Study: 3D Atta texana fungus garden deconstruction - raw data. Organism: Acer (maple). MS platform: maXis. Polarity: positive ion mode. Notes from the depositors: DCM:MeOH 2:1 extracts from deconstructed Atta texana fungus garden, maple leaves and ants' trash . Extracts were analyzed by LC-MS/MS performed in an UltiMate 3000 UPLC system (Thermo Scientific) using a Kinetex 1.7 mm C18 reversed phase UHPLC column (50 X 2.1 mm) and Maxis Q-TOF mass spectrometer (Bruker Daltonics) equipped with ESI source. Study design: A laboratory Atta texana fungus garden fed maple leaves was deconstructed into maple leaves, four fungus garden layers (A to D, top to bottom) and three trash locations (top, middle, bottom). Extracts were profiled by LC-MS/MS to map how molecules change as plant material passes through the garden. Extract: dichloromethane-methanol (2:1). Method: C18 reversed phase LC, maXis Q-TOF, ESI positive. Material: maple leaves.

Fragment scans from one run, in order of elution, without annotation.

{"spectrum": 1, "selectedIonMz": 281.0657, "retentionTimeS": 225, "m_z": [251.1246, 219.0240, 195.0321, 154.0199, 153.0188, 143.0350, 125.0204], "relInt": [56, 30, 30, 59, 999, 111, 32]}

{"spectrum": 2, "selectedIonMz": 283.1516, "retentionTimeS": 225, "m_z": [283.1518, 252.1286, 251.1240, 195.0289, 177.0059, 161.0135, 154.0202, 153.0190, 145.0652, 143.0331], "relInt": [999, 272, 988, 60, 94, 60, 91, 604, 54, 64]}

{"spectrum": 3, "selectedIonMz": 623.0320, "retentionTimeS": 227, "m_z": [623.0316, 558.0169, 540.0058, 477.9893, 475.9935, 455.9866, 415.9738, 413.9781, 393.9698, 331.9535], "relInt": [999, 294, 964, 332, 184, 166, 111, 134, 167, 107]}

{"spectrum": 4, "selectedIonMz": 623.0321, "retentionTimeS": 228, "m_z": [623.0308, 558.0155, 541.0062, 540.0051, 477.9891, 475.9932, 455.9854, 415.9723, 413.9765, 393.9703], "relInt": [911, 328, 120, 999, 394, 211, 193, 140, 145, 245]}

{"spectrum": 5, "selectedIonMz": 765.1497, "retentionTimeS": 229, "m_z": [763.1811, 369.0615, 315.0508, 299.0765, 273.0404, 221.0497, 163.0372, 154.0224, 153.0184, 151.0737], "relInt": [115, 94, 246, 120, 132, 86, 119, 97, 999, 88]}

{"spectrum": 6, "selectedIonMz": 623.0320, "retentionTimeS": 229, "m_z": [623.0309, 558.0147, 540.0050, 477.9887, 475.9916, 455.9872, 415.9711, 413.9773, 393.9688, 331.9529], "relInt": [900, 314, 999, 340, 199, 190, 132, 149, 218, 114]}

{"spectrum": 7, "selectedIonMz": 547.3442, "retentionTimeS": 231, "m_z": [547.3434, 545.3287, 544.3122, 385.2863, 368.2788, 367.2802, 192.0721, 179.0349, 177.0497, 153.0181], "relInt": [999, 148, 37, 10, 12, 43, 11, 10, 10, 21]}

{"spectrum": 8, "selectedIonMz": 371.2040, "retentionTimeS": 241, "m_z": [371.2025, 339.1257, 246.1538, 213.0764, 179.1042, 173.0968, 161.0978, 159.0566, 133.1009, 119.0808], "relInt": [999, 91, 84, 99, 164, 84, 104, 97, 179, 116]}

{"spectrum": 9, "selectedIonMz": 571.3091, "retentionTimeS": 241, "m_z": [571.3090, 569.2897, 554.3082, 553.2947, 407.0989, 325.1604, 303.1852, 269.1370, 251.1302, 153.0164], "relInt": [999, 71, 58, 88, 60, 107, 50, 185, 49, 123]}

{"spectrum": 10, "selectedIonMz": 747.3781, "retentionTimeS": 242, "m_z": [747.3787, 729.3529, 501.2229, 487.2148, 267.1590, 201.1153, 167.0720, 163.0421, 153.0182, 147.0435], "relInt": [999, 40, 49, 106, 34, 31, 36, 34, 53, 69]}

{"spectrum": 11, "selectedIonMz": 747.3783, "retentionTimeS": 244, "m_z": [747.3770, 729.3622, 622.0275, 501.2252, 487.2171, 299.0564, 219.0983, 181.0506, 167.0708, 153.0194], "relInt": [999, 66, 40, 63, 75, 83, 47, 38, 58, 98]}

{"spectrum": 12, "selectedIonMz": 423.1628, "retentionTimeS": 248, "m_z": [423.1622, 380.1792, 379.1725, 347.2088, 307.1588, 289.0493, 211.1516, 203.0485, 201.0349, 131.0894], "relInt": [999, 198, 246, 195, 285, 217, 195, 468, 217, 195]}

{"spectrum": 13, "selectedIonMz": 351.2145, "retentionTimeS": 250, "m_z": [351.2147, 349.1960, 291.1101, 259.0850, 247.0847, 181.1037, 180.1346, 166.0901, 162.1275, 131.0876], "relInt": [999, 100, 65, 76, 92, 69, 69, 69, 91, 64]}

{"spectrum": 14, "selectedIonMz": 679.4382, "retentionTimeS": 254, "m_z": [677.3497, 352.2161, 351.2147, 349.1959, 185.0854, 175.1378, 161.1334, 153.0203, 137.1320, 136.0637], "relInt": [38, 142, 999, 128, 33, 42, 50, 105, 32, 40]}

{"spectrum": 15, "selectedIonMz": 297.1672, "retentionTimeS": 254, "m_z": [297.1685, 273.1293, 265.1486, 233.1172, 229.9950, 197.0788, 165.1121, 153.0179, 135.1186, 102.0596], "relInt": [999, 72, 80, 92, 75, 78, 82, 259, 95, 91]}

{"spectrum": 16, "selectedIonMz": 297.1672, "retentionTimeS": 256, "m_z": [297.1664, 265.1438, 246.1270, 245.0015, 187.1468, 165.0121, 159.0022, 153.0192, 147.0764, 107.0861], "relInt": [999, 136, 55, 56, 58, 68, 52, 134, 90, 94]}

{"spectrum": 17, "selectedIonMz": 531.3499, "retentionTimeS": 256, "m_z": [531.3493, 529.3354, 528.3261, 370.3075, 351.2863, 203.0539, 167.1404, 161.0558, 137.0576, 123.1159], "relInt": [999, 289, 27, 10, 33, 21, 10, 10, 10, 14]}

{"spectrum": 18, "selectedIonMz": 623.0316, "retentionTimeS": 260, "m_z": [623.0322, 558.0164, 541.0078, 540.0063, 477.9891, 475.9941, 455.9876, 415.9731, 413.9771, 393.9707], "relInt": [845, 331, 135, 999, 425, 218, 191, 150, 165, 218]}

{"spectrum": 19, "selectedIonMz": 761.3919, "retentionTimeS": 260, "m_z": [761.3923, 515.2511, 502.2426, 501.2262, 360.0291, 359.0261, 299.0611, 239.0943, 167.0533, 153.0154], "relInt": [999, 41, 52, 149, 55, 44, 109, 43, 50, 38]}

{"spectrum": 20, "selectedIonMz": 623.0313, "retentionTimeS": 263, "m_z": [623.0308, 558.0166, 541.0071, 540.0063, 477.9894, 475.9942, 455.9880, 415.9707, 413.9756, 393.9715], "relInt": [962, 316, 123, 999, 377, 227, 172, 120, 123, 202]}

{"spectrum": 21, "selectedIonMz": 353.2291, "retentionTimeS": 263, "m_z": [353.2296, 351.2119, 351.1713, 334.2089, 296.9407, 270.1088, 195.0343, 181.1228, 176.9915, 153.0204], "relInt": [999, 627, 147, 75, 110, 72, 74, 74, 85, 141]}

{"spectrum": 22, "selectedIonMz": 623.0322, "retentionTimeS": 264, "m_z": [623.0308, 558.0164, 540.0064, 477.9899, 475.9939, 455.9884, 415.9725, 413.9766, 393.9699, 331.9536], "relInt": [967, 307, 999, 375, 231, 199, 128, 155, 243, 111]}

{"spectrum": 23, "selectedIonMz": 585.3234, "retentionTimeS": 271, "m_z": [585.3241, 553.3016, 535.2853, 339.1757, 325.1614, 307.1567, 284.1524, 283.1527, 269.1350, 153.0219], "relInt": [999, 136, 74, 166, 54, 94, 70, 331, 102, 68]}

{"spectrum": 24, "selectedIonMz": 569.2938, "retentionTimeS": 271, "m_z": [569.2914, 567.3139, 567.2783, 553.2948, 287.1196, 178.0408, 163.1155, 153.0178, 146.1062, 109.1028], "relInt": [999, 149, 71, 87, 102, 80, 109, 70, 68, 82]}

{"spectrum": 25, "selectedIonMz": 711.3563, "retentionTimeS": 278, "m_z": [711.3513, 709.3306, 622.0359, 488.2091, 487.2120, 466.1871, 465.2040, 253.1444, 159.1201, 153.0173], "relInt": [999, 68, 69, 72, 175, 79, 239, 73, 86, 128]}

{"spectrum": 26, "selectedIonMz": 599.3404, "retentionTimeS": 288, "m_z": [599.3392, 353.1942, 340.1761, 339.1782, 298.1748, 297.1673, 284.1548, 283.1528, 267.1591, 193.1235], "relInt": [999, 58, 48, 278, 24, 54, 98, 321, 24, 33]}

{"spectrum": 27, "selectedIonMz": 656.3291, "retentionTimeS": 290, "m_z": [656.3291, 456.2261, 289.1853, 288.1824, 270.1725, 178.0697, 160.0622], "relInt": [253, 48, 164, 999, 256, 38, 82]}

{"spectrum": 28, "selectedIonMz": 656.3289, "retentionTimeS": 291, "m_z": [656.3304, 459.2717, 289.1840, 288.1819, 271.1770, 270.1719, 269.1694, 267.1591, 227.1257, 160.0620], "relInt": [251, 60, 214, 999, 85, 270, 41, 57, 42, 130]}

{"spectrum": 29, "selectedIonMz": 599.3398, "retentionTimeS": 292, "m_z": [599.3391, 567.3150, 339.1763, 303.1953, 302.1981, 297.1694, 284.1886, 283.1540, 174.0768, 153.0162], "relInt": [999, 104, 144, 133, 757, 93, 108, 314, 98, 99]}

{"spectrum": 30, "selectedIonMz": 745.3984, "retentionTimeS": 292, "m_z": [745.3937, 743.3887, 742.3476, 713.3716, 501.2209, 485.2348, 299.0626, 283.1495, 267.1581, 167.0556], "relInt": [999, 102, 81, 59, 125, 112, 89, 66, 71, 96]}

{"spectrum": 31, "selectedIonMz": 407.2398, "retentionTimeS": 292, "m_z": [407.2374, 351.1938, 325.1500, 285.1024, 207.1441, 203.0675, 177.0896, 153.0186, 143.0845, 142.0790], "relInt": [999, 59, 59, 80, 61, 80, 61, 109, 74, 76]}

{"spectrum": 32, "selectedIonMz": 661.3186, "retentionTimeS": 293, "m_z": [661.3168, 659.3177, 499.2599, 407.2444, 285.0977, 267.1548, 211.1307, 175.1215, 127.0408, 107.0881], "relInt": [999, 63, 87, 55, 44, 49, 97, 50, 89, 63]}

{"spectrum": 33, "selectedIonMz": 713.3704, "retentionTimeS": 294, "m_z": [713.3732, 711.3539, 502.2346, 501.2309, 454.2151, 453.2082, 335.1842, 283.1522, 193.1210, 109.0281], "relInt": [999, 56, 41, 213, 28, 134, 25, 35, 34, 21]}

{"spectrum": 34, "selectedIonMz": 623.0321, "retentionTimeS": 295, "m_z": [623.0321, 558.0172, 541.0096, 540.0052, 477.9885, 475.9933, 455.9865, 415.9718, 413.9768, 393.9704], "relInt": [999, 322, 117, 985, 418, 226, 197, 143, 124, 227]}

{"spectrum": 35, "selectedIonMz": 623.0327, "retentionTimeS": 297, "m_z": [623.0305, 558.0160, 541.0089, 540.0059, 477.9888, 475.9936, 455.9869, 415.9720, 413.9763, 393.9696], "relInt": [999, 335, 108, 999, 388, 197, 210, 133, 155, 217]}

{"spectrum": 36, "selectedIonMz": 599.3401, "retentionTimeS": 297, "m_z": [599.3410, 568.3176, 567.3113, 340.1828, 339.1778, 307.1508, 284.1545, 283.1529, 251.1255, 153.0196], "relInt": [999, 84, 227, 38, 201, 43, 37, 425, 30, 30]}

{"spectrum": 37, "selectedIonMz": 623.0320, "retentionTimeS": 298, "m_z": [623.0322, 558.0166, 541.0107, 540.0066, 477.9897, 475.9951, 455.9882, 415.9726, 413.9785, 393.9708], "relInt": [964, 311, 110, 999, 371, 185, 207, 114, 141, 211]}

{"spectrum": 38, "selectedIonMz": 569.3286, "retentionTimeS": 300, "m_z": [569.3306, 567.3133, 339.1778, 325.1631, 307.1472, 269.1324, 267.1576, 251.1211, 179.1089, 153.0203], "relInt": [999, 303, 93, 227, 100, 236, 131, 102, 91, 107]}

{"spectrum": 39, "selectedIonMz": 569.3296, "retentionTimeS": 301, "m_z": [569.3304, 567.3145, 566.2982, 523.2807, 339.1797, 325.1672, 284.1546, 269.1401, 267.1581, 153.0190], "relInt": [999, 428, 111, 93, 92, 137, 98, 123, 168, 93]}

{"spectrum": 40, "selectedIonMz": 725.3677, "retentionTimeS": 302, "m_z": [725.3729, 693.3660, 501.2307, 469.1965, 465.2155, 283.1492, 275.2039, 193.1255, 159.1199, 109.1007], "relInt": [999, 136, 182, 102, 109, 143, 120, 116, 136, 106]}

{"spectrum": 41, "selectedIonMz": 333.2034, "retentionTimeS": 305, "m_z": [333.2019, 315.1917, 247.1304, 245.1184, 237.1728, 193.0775, 162.0423, 112.0757, 99.9773, 95.0897], "relInt": [999, 135, 182, 58, 55, 57, 55, 86, 53, 60]}

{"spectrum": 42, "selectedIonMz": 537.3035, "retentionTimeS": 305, "m_z": [537.3026, 519.2914, 493.2784, 333.2074, 325.1614, 307.1528, 291.1561, 283.1481, 269.1376, 235.1299], "relInt": [999, 87, 105, 116, 245, 75, 145, 61, 225, 144]}

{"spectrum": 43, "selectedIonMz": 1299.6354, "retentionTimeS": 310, "m_z": [298.1368, 297.1334, 295.1028, 259.0821, 198.0836, 197.0808, 163.0634, 145.0500, 133.0499, 115.0389], "relInt": [178, 999, 120, 123, 69, 614, 52, 129, 55, 56]}

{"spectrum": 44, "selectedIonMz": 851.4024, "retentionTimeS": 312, "m_z": [851.4056, 689.3502, 628.2806, 627.2633, 465.2078, 385.2366, 281.1731, 267.1612, 157.1024, 143.0892], "relInt": [999, 50, 46, 177, 43, 29, 40, 31, 27, 30]}

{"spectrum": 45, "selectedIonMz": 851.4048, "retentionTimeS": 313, "m_z": [851.4036, 627.2610, 541.2762, 508.1694, 387.2539, 349.0735, 333.2074, 207.1440, 181.1164, 154.0212], "relInt": [999, 145, 70, 56, 62, 57, 65, 56, 57, 60]}

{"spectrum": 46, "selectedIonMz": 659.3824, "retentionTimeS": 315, "m_z": [385.1873, 368.1808, 367.1790, 349.1684, 333.2012, 285.1035, 269.1068, 247.0847, 231.0890, 229.0764], "relInt": [243, 306, 999, 922, 420, 446, 349, 479, 298, 211]}

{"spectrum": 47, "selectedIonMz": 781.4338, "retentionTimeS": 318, "m_z": [781.4325, 779.4146, 487.2201, 469.1965, 335.2144, 334.2044, 333.2059, 303.0096, 181.1209, 157.0556], "relInt": [999, 283, 73, 74, 99, 72, 107, 63, 77, 63]}

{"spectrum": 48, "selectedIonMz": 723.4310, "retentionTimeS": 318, "m_z": [721.3369, 720.4485, 719.4496, 543.3801, 525.3580, 453.2119, 333.2042, 275.1976, 267.1589, 181.1013], "relInt": [999, 549, 666, 765, 907, 758, 949, 645, 769, 570]}

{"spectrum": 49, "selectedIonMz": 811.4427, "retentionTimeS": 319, "m_z": [811.4431, 809.3941, 647.3333, 551.2887, 502.2403, 501.2791, 501.2201, 463.1664, 316.2814, 181.1200], "relInt": [999, 771, 45, 55, 53, 41, 49, 38, 48, 31]}

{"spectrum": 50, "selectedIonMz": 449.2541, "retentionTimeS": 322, "m_z": [249.1845, 231.1734, 213.1636, 203.1809, 165.0557, 153.0894, 148.0461, 147.0435, 137.0955, 133.1009], "relInt": [965, 157, 155, 108, 176, 103, 143, 999, 130, 134]}

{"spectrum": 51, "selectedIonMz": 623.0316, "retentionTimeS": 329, "m_z": [623.0307, 558.0145, 540.0053, 477.9887, 475.9919, 455.9878, 415.9729, 413.9747, 393.9691, 331.9538], "relInt": [948, 318, 999, 406, 207, 189, 136, 138, 250, 126]}

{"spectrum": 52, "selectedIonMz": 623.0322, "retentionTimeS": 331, "m_z": [623.0322, 558.0173, 541.0095, 540.0069, 477.9904, 475.9943, 455.9892, 415.9729, 413.9759, 393.9718], "relInt": [873, 332, 120, 999, 438, 211, 177, 140, 118, 222]}

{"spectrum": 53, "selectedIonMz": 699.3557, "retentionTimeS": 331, "m_z": [699.3553, 697.3379, 626.3221, 625.3184, 596.3163, 567.3102, 537.2977, 485.2046, 413.1783, 171.1121], "relInt": [999, 183, 135, 757, 104, 239, 122, 119, 203, 74]}

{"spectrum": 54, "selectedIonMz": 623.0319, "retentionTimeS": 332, "m_z": [623.0309, 558.0167, 541.0090, 540.0062, 477.9892, 475.9924, 455.9865, 415.9741, 413.9762, 393.9704], "relInt": [999, 338, 125, 982, 436, 206, 175, 133, 144, 226]}

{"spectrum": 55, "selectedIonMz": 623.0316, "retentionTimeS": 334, "m_z": [623.0309, 558.0177, 541.0096, 540.0059, 477.9891, 475.9939, 455.9883, 415.9721, 413.9756, 393.9703], "relInt": [999, 343, 125, 994, 403, 226, 229, 170, 152, 265]}

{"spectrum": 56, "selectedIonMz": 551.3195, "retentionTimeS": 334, "m_z": [551.3185, 340.1843, 339.1806, 292.1602, 291.1557, 284.1542, 283.1515, 267.1558, 235.1296, 149.1319], "relInt": [999, 50, 161, 44, 112, 52, 386, 53, 47, 46]}

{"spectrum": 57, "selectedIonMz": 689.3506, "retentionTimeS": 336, "m_z": [689.3497, 527.2966, 466.2121, 465.2090, 281.1742, 247.1274, 207.1382, 189.1254, 171.1177, 147.1148], "relInt": [999, 13, 60, 256, 30, 26, 16, 12, 11, 15]}

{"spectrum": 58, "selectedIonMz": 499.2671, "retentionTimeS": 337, "m_z": [499.2633, 497.3481, 443.2372, 267.1200, 256.2105, 211.1552, 201.1256, 173.0516, 159.1156, 137.0604], "relInt": [999, 40, 61, 40, 33, 29, 36, 30, 64, 27]}

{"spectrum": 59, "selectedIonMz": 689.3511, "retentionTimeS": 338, "m_z": [689.3501, 687.4168, 466.2111, 465.2097, 261.1432, 247.1310, 243.0846, 207.1382, 147.1184, 109.1044], "relInt": [999, 56, 96, 406, 21, 34, 28, 22, 30, 27]}

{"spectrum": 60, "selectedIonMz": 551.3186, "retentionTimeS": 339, "m_z": [551.3179, 549.2993, 519.2855, 339.1766, 307.1557, 283.1516, 253.1417, 241.1439, 235.1251, 105.0714], "relInt": [999, 207, 130, 366, 147, 168, 100, 102, 242, 111]}
